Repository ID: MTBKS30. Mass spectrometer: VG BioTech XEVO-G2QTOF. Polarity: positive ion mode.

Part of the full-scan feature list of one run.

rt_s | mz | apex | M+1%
154 | 235.144 | 5.7e2 | -
154 | 335.110 | 1.4e3 | -
154 | 342.214 | 1.0e3 | 14
154 | 281.097 | 8.3e2 | -
154 | 418.246 | 9.6e2 | -
154 | 186.954 | 4.8e2 | -
155 | 707.190 | 4.8e2 | -
155 | 135.102 | 6.0e2 | -
155 | 660.175 | 5.7e2 | -
155 | 306.155 | 9.0e2 | -
155 | 144.101 | 5.2e2 | -
156 | 207.051 | 5.4e2 | -
156 | 516.124 | 5.2e2 | -
156 | 660.163 | 5.9e2 | -
156 | 186.957 | 5.5e2 | -
156 | 110.020 | 4.9e2 | -
156 | 261.062 | 4.8e2 | -
157 | 707.182 | 5.8e2 | -
158 | 691.189 | 1.2e3 | -
158 | 705.165 | 7.3e2 | 30
158 | 515.118 | 1.4e3 | -
158 | 710.201 | 9.3e2 | -
158 | 224.128 | 9.9e2 | -
159 | 660.246 | 7.6e2 | -
159 | 660.257 | 5.8e2 | -
160 | 705.178 | 5.6e2 | -
160 | 658.156 | 4.8e2 | -
160 | 710.208 | 7.2e2 | -
160 | 449.040 | 4.6e2 | 48
160 | 495.225 | 9.9e2 | -
160 | 707.188 | 6.8e2 | -
160 | 242.139 | 6.4e2 | -
160 | 762.118 | 7.2e2 | -
160 | 354.094 | 8.1e2 | -
161 | 1114.185 | 4.8e2 | -
161 | 390.177 | 5.9e2 | -
161 | 193.133 | 1.3e3 | -
161 | 1115.192 | 7.8e2 | 111
161 | 288.020 | 5.1e2 | -
161 | 177.055 | 1.5e3 | -
161 | 288.016 | 7.7e2 | -
161 | 390.173 | 7.6e2 | -
161 | 133.028 | 4.9e2 | -
161 | 1115.197 | 7.2e2 | -
161 | 1117.189 | 6.6e2 | -
162 | 660.252 | 7.5e2 | -
162 | 165.056 | 6.6e2 | -
162 | 763.119 | 5.9e2 | -
162 | 325.093 | 1.4e3 | -
162 | 1118.210 | 5.2e2 | -
162 | 145.028 | 9.8e2 | -
162 | 707.169 | 4.7e2 | -
162 | 165.045 | 1.3e3 | -
162 | 707.191 | 5.5e2 | 42
162 | 141.959 | 5.5e2 | -
162 | 335.077 | 4.9e2 | -
163 | 660.251 | 7.0e2 | -
163 | 354.087 | 5.8e2 | -
163 | 287.116 | 6.6e2 | 24
163 | 346.130 | 6.1e2 | -
163 | 515.111 | 6.4e2 | -
163 | 266.155 | 5.6e2 | -
164 | 449.197 | 7.7e2 | -
164 | 515.117 | 8.4e2 | -
164 | 287.118 | 5.4e2 | -
164 | 660.185 | 5.3e2 | -
164 | 113.059 | 4.8e2 | -
164 | 325.090 | 8.0e2 | -
164 | 183.066 | 5.5e2 | -
165 | 353.090 | 6.8e2 | -
165 | 132.044 | 1.3e3 | -
165 | 517.135 | 1.3e3 | -
165 | 273.059 | 4.9e2 | -
165 | 199.098 | 4.6e2 | -
165 | 515.111 | 6.7e2 | -
165 | 692.198 | 8.3e2 | 46
165 | 707.184 | 8.3e2 | 49
165 | 515.126 | 5.7e2 | -
165 | 158.117 | 4.6e2 | -
166 | 932.233 | 4.8e2 | -
166 | 207.138 | 4.6e2 | -
166 | 710.204 | 8.9e2 | 24
166 | 707.173 | 6.6e2 | -
167 | 196.097 | 6.3e2 | -
167 | 658.143 | 4.8e2 | -
167 | 320.173 | 4.8e2 | -
167 | 661.175 | 6.9e2 | -
167 | 674.158 | 5.2e2 | 28
167 | 691.173 | 4.9e2 | -
168 | 162.055 | 5.3e2 | -
168 | 710.203 | 8.2e2 | -
168 | 443.228 | 4.8e2 | -
168 | 121.064 | 5.6e2 | 15
168 | 281.100 | 9.6e2 | -
168 | 517.140 | 9.3e2 | -
168 | 658.159 | 9.4e2 | -
168 | 146.060 | 5.0e2 | -
169 | 674.154 | 5.1e2 | -
169 | 520.272 | 4.8e2 | -
169 | 413.142 | 1.5e3 | 18
170 | 153.110 | 7.2e2 | -
170 | 517.126 | 6.1e2 | -
170 | 158.961 | 1.3e3 | -
170 | 130.967 | 5.9e2 | -
170 | 447.114 | 1.2e3 | -
170 | 658.167 | 8.1e2 | -
170 | 188.074 | 7.5e2 | -
170 | 137.059 | 5.2e2 | -
171 | 302.124 | 7.2e2 | -
171 | 273.061 | 5.4e2 | -
171 | 660.171 | 1.4e3 | -
171 | 658.156 | 7.1e2 | -
171 | 341.087 | 1.1e3 | 19
171 | 355.101 | 8.4e2 | -
171 | 295.059 | 7.5e2 | -
171 | 515.120 | 1.4e3 | -
171 | 517.146 | 5.8e2 | -
171 | 707.184 | 1.5e3 | 41
171 | 487.125 | 5.5e2 | -
171 | 689.170 | 5.3e2 | -
171 | 692.189 | 1.4e3 | -
172 | 514.198 | 5.2e2 | -
172 | 705.168 | 8.5e2 | -
172 | 692.212 | 5.0e2 | -
172 | 705.181 | 6.7e2 | -
172 | 295.064 | 8.1e2 | -
172 | 177.055 | 6.9e2 | -
172 | 499.125 | 4.7e2 | -
172 | 465.114 | 7.1e2 | -
173 | 242.139 | 1.4e3 | 23
173 | 711.207 | 5.5e2 | -
173 | 693.200 | 8.4e2 | -
174 | 181.087 | 5.8e2 | -
174 | 152.110 | 5.1e2 | -
174 | 266.160 | 6.3e2 | -
174 | 692.201 | 5.3e2 | -
174 | 487.122 | 4.8e2 | -
174 | 705.160 | 6.2e2 | -
174 | 466.105 | 5.0e2 | -
174 | 266.156 | 6.4e2 | -
174 | 705.172 | 5.3e2 | -
174 | 708.196 | 4.9e2 | -
175 | 242.138 | 8.5e2 | -
175 | 517.129 | 5.9e2 | -
175 | 447.112 | 7.0e2 | -
175 | 628.168 | 5.6e2 | -
176 | 776.222 | 1.2e3 | -
176 | 137.060 | 1.5e3 | 12
176 | 611.164 | 9.8e2 | -
176 | 183.066 | 6.3e2 | -
176 | 692.181 | 5.9e2 | -
176 | 517.143 | 4.8e2 | -
176 | 467.135 | 4.6e2 | -
176 | 514.193 | 9.2e2 | -
176 | 705.169 | 5.4e2 | -
177 | 466.145 | 5.4e2 | -
178 | 223.134 | 7.0e2 | -
178 | 205.122 | 1.1e3 | -
178 | 691.178 | 9.0e2 | -
178 | 466.134 | 6.4e2 | -
179 | 130.966 | 6.6e2 | -
179 | 110.020 | 4.7e2 | -
179 | 165.091 | 8.3e2 | -
179 | 627.152 | 6.7e2 | -
179 | 355.102 | 5.4e2 | -
179 | 707.190 | 4.7e2 | -
179 | 128.951 | 4.6e2 | -
179 | 627.165 | 4.6e2 | -
179 | 660.174 | 5.2e2 | -
179 | 709.189 | 9.3e2 | 58
180 | 709.201 | 7.9e2 | -
180 | 139.039 | 6.6e2 | -
180 | 515.118 | 4.8e2 | 40
180 | 222.076 | 4.9e2 | -
180 | 225.149 | 6.3e2 | -
180 | 387.201 | 8.2e2 | -
181 | 709.194 | 9.6e2 | -
181 | 443.231 | 5.7e2 | -
182 | 151.075 | 1.3e3 | -
182 | 225.150 | 6.4e2 | -
182 | 691.184 | 7.1e2 | -
182 | 130.159 | 6.9e2 | -
182 | 493.221 | 6.8e2 | -
182 | 339.107 | 1.3e3 | -
182 | 197.081 | 1.2e3 | -
182 | 190.052 | 5.5e2 | -
182 | 318.155 | 9.4e2 | -
182 | 521.202 | 5.3e2 | -
182 | 339.109 | 1.0e3 | -
183 | 153.128 | 5.0e2 | -
183 | 691.194 | 5.6e2 | -
183 | 795.171 | 4.8e2 | -
183 | 498.190 | 5.1e2 | -
183 | 760.226 | 1.4e3 | -
183 | 301.040 | 8.8e2 | -
183 | 165.054 | 1.5e3 | 11
183 | 443.229 | 5.3e2 | 30
184 | 209.154 | 1.0e3 | -
184 | 191.092 | 5.0e2 | -
184 | 145.084 | 7.5e2 | -
